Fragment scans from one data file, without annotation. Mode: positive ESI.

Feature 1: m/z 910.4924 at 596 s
peaks = {
    81.887: 43,
    101.908: 40,
    103.075: 40,
    193.089: 43,
    388.323: 48,
    465.281: 47,
    790.533: 1000,
    910.484: 77
}

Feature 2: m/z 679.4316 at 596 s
peaks = {
    149.917: 48,
    177.223: 58,
    190.775: 46,
    244.879: 53,
    261.006: 47,
    283.888: 57,
    305.882: 57,
    410.122: 66,
    455.183: 84,
    511.242: 1000,
    567.303: 60
}

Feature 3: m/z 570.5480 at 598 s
peaks = {
    52.016: 63,
    57.070: 64,
    71.086: 90,
    81.070: 80,
    85.101: 85,
    89.060: 103,
    95.086: 76,
    96.970: 61,
    225.222: 67,
    367.962: 93,
    460.259: 74,
    541.192: 74,
    570.546: 1000
}

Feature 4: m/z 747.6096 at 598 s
peaks = {
    83.086: 25,
    86.096: 25,
    95.086: 28,
    184.073: 1000,
    185.077: 107,
    605.552: 64,
    606.554: 747,
    747.608: 46
}

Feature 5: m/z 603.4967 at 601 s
peaks = {
    50.158: 37,
    68.135: 30,
    255.013: 33,
    263.524: 34,
    430.225: 31,
    603.495: 1000
}

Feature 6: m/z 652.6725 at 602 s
peaks = {
    75.038: 29,
    88.112: 1000,
    125.097: 29,
    145.945: 34
}

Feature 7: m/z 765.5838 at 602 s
peaks = {
    102.128: 1000,
    262.252: 399,
    539.500: 120,
    759.190: 111,
    765.579: 652
}

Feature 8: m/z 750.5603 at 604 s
peaks = {
    88.112: 510,
    184.073: 1000,
    185.077: 225,
    186.078: 71
}

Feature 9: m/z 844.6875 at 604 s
peaks = {
    70.927: 100,
    81.950: 87,
    151.843: 113,
    169.906: 112,
    234.749: 105,
    282.279: 460,
    323.773: 134,
    395.977: 111,
    646.601: 142,
    659.594: 185,
    664.627: 1000,
    839.175: 132
}

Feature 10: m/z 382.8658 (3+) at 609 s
peaks = {
    142.948: 60,
    164.930: 649,
    244.896: 52,
    262.907: 156,
    266.878: 427,
    284.889: 1000,
    346.845: 38,
    364.855: 35,
    382.867: 26
}

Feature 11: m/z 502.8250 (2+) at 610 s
peaks = {
    88.112: 431,
    164.931: 292,
    174.492: 30,
    185.508: 35,
    264.267: 40,
    266.878: 194,
    284.889: 530,
    306.870: 169,
    368.826: 251,
    386.837: 1000,
    400.058: 35,
    404.847: 753,
    737.471: 36,
    843.756: 31
}

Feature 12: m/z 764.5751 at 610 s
peaks = {
    66.024: 48,
    102.128: 1000,
    184.075: 63,
    210.083: 44
}

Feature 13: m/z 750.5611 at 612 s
peaks = {
    88.112: 521,
    184.073: 1000,
    185.077: 263,
    186.077: 91
}

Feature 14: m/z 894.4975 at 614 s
peaks = {
    155.997: 56,
    184.074: 94,
    184.918: 48,
    774.538: 1000,
    826.549: 53
}

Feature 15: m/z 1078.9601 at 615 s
peaks = {
    139.065: 62,
    183.107: 58,
    264.268: 66,
    282.279: 219,
    300.289: 236,
    341.162: 58,
    573.024: 69,
    592.927: 59,
    630.617: 81,
    648.628: 1000,
    666.642: 189,
    1068.338: 68,
    1075.382: 80
}

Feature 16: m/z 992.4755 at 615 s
peaks = {
    84.104: 51,
    138.999: 65,
    257.268: 69,
    284.867: 67,
    329.196: 72,
    626.224: 122,
    774.540: 1000,
    894.497: 267
}

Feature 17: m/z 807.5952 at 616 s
peaks = {
    61.038: 52,
    100.939: 58,
    184.074: 72,
    220.903: 62,
    341.023: 71,
    361.273: 80,
    388.296: 79,
    807.599: 1000
}

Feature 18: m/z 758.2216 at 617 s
peaks = {
    149.045: 308,
    167.056: 140,
    184.073: 376,
    239.094: 250,
    281.049: 206,
    299.061: 1000,
    339.289: 385,
    340.293: 440,
    355.071: 410,
    359.029: 564,
    367.319: 260,
    368.325: 259,
    415.036: 320,
    429.089: 296
}

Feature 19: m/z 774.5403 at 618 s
peaks = {
    184.073: 1000
}

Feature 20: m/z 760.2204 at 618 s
peaks = {
    149.045: 54,
    184.073: 1000,
    239.094: 21,
    299.062: 111,
    300.061: 22,
    301.059: 45,
    359.029: 22,
    360.031: 21,
    361.027: 43,
    619.567: 251
}

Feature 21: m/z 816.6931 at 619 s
peaks = {
    86.096: 27,
    184.073: 1000,
    185.077: 158,
    186.078: 91
}

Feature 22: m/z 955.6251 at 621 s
peaks = {
    72.007: 58,
    86.097: 176,
    146.013: 58,
    278.130: 57,
    582.176: 56,
    652.598: 616,
    776.592: 1000,
    835.667: 810,
    836.665: 62
}

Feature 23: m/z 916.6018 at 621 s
peaks = {
    132.094: 69,
    184.074: 88,
    345.927: 69,
    384.379: 61,
    387.892: 70,
    498.476: 85,
    829.572: 1000,
    916.599: 157
}

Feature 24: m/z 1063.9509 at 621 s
peaks = {
    74.501: 121,
    74.506: 113,
    74.523: 120,
    91.374: 262,
    120.333: 129,
    121.783: 151,
    184.074: 1000,
    221.756: 136,
    431.255: 167
}

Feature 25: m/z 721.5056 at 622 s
peaks = {
    59.061: 1000,
    116.130: 72,
    184.074: 417,
    409.730: 71
}

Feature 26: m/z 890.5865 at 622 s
peaks = {
    125.835: 72,
    304.800: 73,
    318.923: 76,
    331.113: 94,
    344.776: 71,
    387.827: 77,
    463.219: 83,
    512.331: 86,
    551.008: 66,
    803.554: 1000,
    890.582: 261
}

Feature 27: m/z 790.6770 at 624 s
peaks = {
    86.096: 21,
    184.073: 1000,
    185.077: 42,
    186.078: 26
}

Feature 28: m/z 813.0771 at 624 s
peaks = {
    86.096: 20,
    184.073: 1000
}

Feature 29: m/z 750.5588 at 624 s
peaks = {
    88.112: 1000,
    89.115: 21,
    184.073: 123,
    185.076: 27,
    466.170: 24,
    539.901: 24,
    676.154: 25
}

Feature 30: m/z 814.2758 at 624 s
peaks = {
    86.096: 23,
    184.073: 1000,
    185.077: 48
}

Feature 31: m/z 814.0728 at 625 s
peaks = {
    86.096: 22,
    184.073: 1000,
    185.077: 24
}

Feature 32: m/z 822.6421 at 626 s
peaks = {
    57.588: 22,
    59.643: 28,
    68.451: 26,
    77.343: 24,
    91.189: 28,
    91.367: 126,
    131.452: 28,
    144.402: 28,
    391.685: 29,
    786.839: 32,
    822.644: 1000
}

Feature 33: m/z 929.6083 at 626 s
peaks = {
    79.107: 107,
    87.099: 102,
    106.918: 113,
    194.830: 114,
    312.203: 112,
    626.581: 647,
    750.582: 965,
    809.655: 1000
}

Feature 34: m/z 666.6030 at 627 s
peaks = {
    59.660: 167,
    60.456: 149,
    69.175: 177,
    69.450: 153,
    70.847: 164,
    79.429: 158,
    86.363: 167,
    91.367: 1000,
    139.552: 195,
    210.843: 199,
    329.688: 201
}

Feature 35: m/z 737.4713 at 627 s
peaks = {
    57.029: 35,
    61.092: 37,
    74.096: 40,
    101.947: 34,
    142.948: 1000,
    494.171: 44,
    540.598: 38,
    617.512: 68,
    662.862: 44
}

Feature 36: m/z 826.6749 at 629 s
peaks = {
    156.897: 87,
    165.817: 94,
    184.073: 1000,
    264.269: 791,
    492.727: 97,
    628.600: 185
}

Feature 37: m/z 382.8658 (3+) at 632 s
peaks = {
    91.375: 33,
    142.948: 74,
    164.930: 701,
    244.896: 68,
    262.907: 174,
    266.878: 437,
    284.889: 1000,
    346.845: 31,
    364.854: 39,
    382.865: 31
}

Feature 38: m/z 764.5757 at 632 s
peaks = {
    59.049: 41,
    61.047: 41,
    102.128: 1000,
    142.949: 71,
    184.074: 106,
    207.864: 45,
    287.815: 44,
    375.391: 44,
    376.905: 58,
    423.106: 55,
    470.502: 47
}

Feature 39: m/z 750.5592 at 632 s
peaks = {
    88.112: 1000,
    184.073: 31
}

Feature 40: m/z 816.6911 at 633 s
peaks = {
    184.073: 1000,
    185.077: 34
}

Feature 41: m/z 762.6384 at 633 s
peaks = {
    138.202: 23,
    180.373: 27,
    184.073: 1000
}

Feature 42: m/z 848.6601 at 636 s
peaks = {
    235.879: 33,
    288.315: 26,
    588.612: 29,
    663.618: 94,
    848.657: 1000
}

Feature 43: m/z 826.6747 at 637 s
peaks = {
    88.112: 83,
    95.085: 35,
    184.073: 1000,
    250.254: 47,
    262.252: 385,
    264.269: 61,
    628.600: 145,
    646.617: 59,
    770.222: 42
}

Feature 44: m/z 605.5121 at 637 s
peaks = {
    252.267: 52,
    264.269: 641,
    265.271: 445,
    282.279: 76,
    539.442: 44,
    555.425: 47,
    576.082: 44,
    605.510: 1000
}

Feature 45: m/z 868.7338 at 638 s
peaks = {
    86.096: 22,
    184.073: 1000,
    207.998: 48
}

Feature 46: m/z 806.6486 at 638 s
peaks = {
    75.109: 10,
    184.074: 58,
    185.077: 16,
    389.868: 15,
    806.648: 1000
}

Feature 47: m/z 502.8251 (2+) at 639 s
peaks = {
    88.112: 506,
    161.627: 30,
    164.930: 207,
    238.838: 35,
    242.549: 31,
    266.877: 241,
    284.889: 684,
    306.871: 185,
    328.163: 34,
    347.647: 31,
    350.997: 37,
    368.828: 245,
    386.837: 1000,
    404.847: 713
}

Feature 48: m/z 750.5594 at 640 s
peaks = {
    88.112: 1000
}

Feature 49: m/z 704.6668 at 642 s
peaks = {
    59.061: 1000,
    88.877: 67,
    101.923: 71,
    176.875: 69,
    184.072: 80,
    239.184: 75,
    378.380: 85,
    450.675: 104
}

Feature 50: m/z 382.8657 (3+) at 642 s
peaks = {
    142.948: 81,
    164.930: 661,
    244.896: 60,
    262.907: 182,
    266.878: 418,
    284.889: 1000,
    346.845: 40,
    364.855: 66
}

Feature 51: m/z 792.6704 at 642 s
peaks = {
    126.833: 21,
    184.073: 479,
    185.077: 57,
    186.078: 141,
    252.268: 34,
    262.253: 436,
    264.268: 1000,
    612.611: 81,
    630.617: 45,
    792.661: 110
}

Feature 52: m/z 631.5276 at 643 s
peaks = {
    147.926: 38,
    169.202: 42,
    262.252: 341,
    263.257: 182,
    264.266: 103,
    265.271: 77,
    392.915: 46,
    468.311: 52,
    606.829: 48,
    631.528: 1000
}

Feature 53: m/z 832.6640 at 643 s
peaks = {
    88.112: 226,
    89.877: 52,
    142.066: 57,
    151.909: 58,
    184.074: 321,
    811.944: 62,
    832.663: 1000
}

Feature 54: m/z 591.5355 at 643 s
peaks = {
    69.070: 170,
    71.086: 175,
    79.049: 170,
    95.086: 304,
    106.905: 183,
    109.101: 281,
    131.142: 199,
    484.757: 211,
    572.931: 239,
    591.529: 1000
}

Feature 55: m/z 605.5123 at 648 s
peaks = {
    115.863: 44,
    403.173: 50,
    457.238: 52,
    470.736: 54,
    605.513: 1000
}

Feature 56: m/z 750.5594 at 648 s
peaks = {
    88.112: 1000
}

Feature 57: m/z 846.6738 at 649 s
peaks = {
    87.988: 23,
    184.073: 1000,
    280.331: 30,
    361.395: 28,
    381.177: 28,
    382.211: 28,
    661.611: 59
}

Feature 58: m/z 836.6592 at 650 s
peaks = {
    162.823: 25,
    184.074: 135,
    205.875: 26,
    260.912: 27,
    332.655: 28,
    376.735: 27,
    428.426: 33,
    538.957: 29,
    836.658: 1000
}

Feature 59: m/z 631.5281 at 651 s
peaks = {
    136.892: 41,
    262.253: 110,
    263.255: 80,
    476.707: 52,
    560.813: 50,
    631.527: 1000
}

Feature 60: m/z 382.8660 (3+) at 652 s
peaks = {
    142.948: 73,
    164.930: 650,
    244.896: 64,
    262.907: 171,
    266.878: 426,
    284.889: 1000,
    346.846: 45,
    364.854: 37,
    382.866: 42
}

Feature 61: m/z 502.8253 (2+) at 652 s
peaks = {
    88.112: 246,
    164.930: 260,
    266.878: 153,
    278.170: 24,
    284.889: 571,
    306.871: 108,
    364.853: 20,
    368.827: 235,
    386.837: 1000,
    404.847: 815,
    404.887: 23,
    416.815: 22,
    519.386: 23,
    871.399: 25
}

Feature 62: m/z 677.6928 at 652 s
peaks = {
    72.100: 39,
    158.844: 52,
    166.123: 110,
    184.133: 86,
    270.316: 69,
    435.427: 50,
    677.691: 1000
}

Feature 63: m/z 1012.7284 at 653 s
peaks = {
    82.262: 29,
    94.327: 30,
    95.150: 34,
    113.342: 33,
    158.278: 31,
    312.032: 35,
    780.788: 37,
    1012.727: 1000
}

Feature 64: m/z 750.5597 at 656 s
peaks = {
    88.112: 1000
}

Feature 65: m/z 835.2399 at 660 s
peaks = {
    73.047: 194,
    91.058: 263,
    141.837: 237,
    184.073: 906,
    239.095: 285,
    299.061: 242,
    301.057: 212,
    355.070: 354,
    356.073: 415,
    357.068: 1000,
    358.068: 366,
    361.272: 434,
    504.029: 250,
    743.142: 256
}

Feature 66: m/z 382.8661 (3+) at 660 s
peaks = {
    142.948: 77,
    164.930: 600,
    244.896: 63,
    262.907: 165,
    266.878: 444,
    284.889: 1000,
    346.845: 39,
    364.854: 54,
    382.864: 29
}

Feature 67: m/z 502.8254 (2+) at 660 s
peaks = {
    83.369: 21,
    88.112: 268,
    91.374: 38,
    164.930: 278,
    172.926: 21,
    213.839: 21,
    218.519: 22,
    266.878: 161,
    284.889: 603,
    306.870: 110,
    368.826: 296,
    386.837: 1000,
    392.394: 23,
    404.848: 774
}

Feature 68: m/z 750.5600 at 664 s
peaks = {
    88.112: 1000,
    498.066: 22
}

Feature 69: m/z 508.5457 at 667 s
peaks = {
    102.884: 19,
    115.000: 18,
    196.081: 19,
    508.545: 1000
}

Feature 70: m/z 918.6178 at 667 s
peaks = {
    72.064: 27,
    74.983: 29,
    184.074: 129,
    463.221: 73,
    831.585: 1000,
    918.611: 208
}

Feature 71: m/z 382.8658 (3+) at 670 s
peaks = {
    142.948: 96,
    164.930: 619,
    244.897: 43,
    262.906: 132,
    266.878: 404,
    284.889: 1000,
    364.855: 48
}

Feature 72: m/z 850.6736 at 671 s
peaks = {
    69.448: 13,
    70.552: 13,
    98.242: 18,
    99.670: 13,
    110.591: 17,
    116.250: 16,
    223.457: 15,
    340.830: 18,
    850.673: 1000
}

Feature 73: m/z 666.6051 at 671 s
peaks = {
    66.973: 723,
    92.019: 701,
    129.005: 901,
    181.896: 1000,
    202.095: 686,
    311.294: 983,
    412.701: 897,
    525.220: 830,
    530.698: 759
}

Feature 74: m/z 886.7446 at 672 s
peaks = {
    65.581: 809,
    72.675: 856,
    72.954: 869,
    103.659: 1000,
    104.197: 947,
    113.892: 959,
    122.240: 931,
    127.255: 796,
    133.331: 898,
    133.504: 914,
    210.087: 956
}

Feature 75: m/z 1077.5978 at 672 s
peaks = {
    86.096: 64,
    114.106: 62,
    168.118: 61,
    377.043: 67,
    388.243: 70,
    510.515: 57,
    533.131: 59,
    553.925: 66,
    654.614: 490,
    709.943: 74,
    778.606: 1000,
    785.021: 74,
    837.677: 597
}

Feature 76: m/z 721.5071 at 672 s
peaks = {
    59.061: 1000,
    61.980: 72,
    67.909: 72,
    136.009: 67,
    233.909: 67,
    310.747: 77,
    415.392: 82,
    635.771: 89
}

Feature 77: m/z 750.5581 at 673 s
peaks = {
    88.112: 1000,
    159.200: 20,
    709.374: 91
}

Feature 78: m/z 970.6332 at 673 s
peaks = {
    95.969: 30,
    140.055: 31,
    255.126: 37,
    364.870: 39,
    850.672: 1000
}

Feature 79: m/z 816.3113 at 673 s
peaks = {
    86.096: 21,
    184.073: 1000,
    185.077: 49
}

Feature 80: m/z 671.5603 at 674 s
peaks = {
    62.073: 64,
    78.900: 63,
    590.534: 92,
    618.338: 99,
    631.407: 112,
    671.558: 1000
}

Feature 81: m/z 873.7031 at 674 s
peaks = {
    83.085: 25,
    161.198: 24,
    184.073: 1000,
    185.076: 257,
    186.078: 120,
    264.269: 38,
    320.004: 27,
    335.212: 25,
    348.116: 26,
    407.335: 25,
    410.689: 28,
    653.756: 27,
    689.645: 321,
    873.708: 35
}

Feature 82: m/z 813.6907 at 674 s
peaks = {
    184.073: 1000,
    218.179: 37,
    264.269: 73,
    265.273: 201,
    266.275: 81,
    455.786: 40,
    541.464: 43,
    633.626: 45,
    644.725: 42
}

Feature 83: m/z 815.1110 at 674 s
peaks = {
    184.073: 1000
}

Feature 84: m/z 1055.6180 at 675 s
peaks = {
    431.428: 193,
    541.839: 211,
    778.602: 1000,
    837.674: 905
}

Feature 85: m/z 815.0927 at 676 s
peaks = {
    184.073: 1000
}

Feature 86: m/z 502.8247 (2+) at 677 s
peaks = {
    88.112: 534,
    93.944: 24,
    100.886: 23,
    139.017: 25,
    164.930: 227,
    212.713: 26,
    264.267: 24,
    266.879: 190,
    278.851: 28,
    284.889: 637,
    306.871: 130,
    368.826: 223,
    386.837: 1000,
    404.848: 736
}

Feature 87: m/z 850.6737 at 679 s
peaks = {
    68.572: 29,
    69.667: 41,
    95.297: 33,
    424.300: 53,
    850.675: 1000
}

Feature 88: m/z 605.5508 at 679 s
peaks = {
    67.055: 99,
    87.044: 103,
    112.118: 110,
    155.097: 102,
    236.835: 123,
    238.767: 107,
    419.041: 132,
    428.069: 118,
    605.545: 1000
}

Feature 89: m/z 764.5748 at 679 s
peaks = {
    88.112: 72,
    95.521: 43,
    102.128: 1000,
    191.351: 40,
    283.028: 55
}

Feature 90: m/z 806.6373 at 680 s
peaks = {
    106.074: 52,
    195.036: 1000,
    264.269: 308,
    300.313: 53,
    316.163: 51,
    589.900: 54,
    602.330: 56,
    612.606: 367,
    617.625: 71
}

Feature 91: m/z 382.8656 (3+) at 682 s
peaks = {
    142.948: 83,
    164.930: 733,
    244.896: 69,
    262.907: 171,
    266.878: 475,
    284.889: 1000,
    346.844: 39,
    364.854: 36,
    382.865: 30
}

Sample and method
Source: Homo sapiens
Mass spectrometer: Thermo Q Exactive Orbitrap
Sample: extract: butanol-methanol 1:1; genotype: THEM6 knockout 1 (CRISPR); material: prostate cancer cells; strain: 22Rv1; chromatography: Reversed phase; Acquity CSH C18 (100 x 2.1mm, 1.7um); condition: 22rv1_T6_KO1
Project: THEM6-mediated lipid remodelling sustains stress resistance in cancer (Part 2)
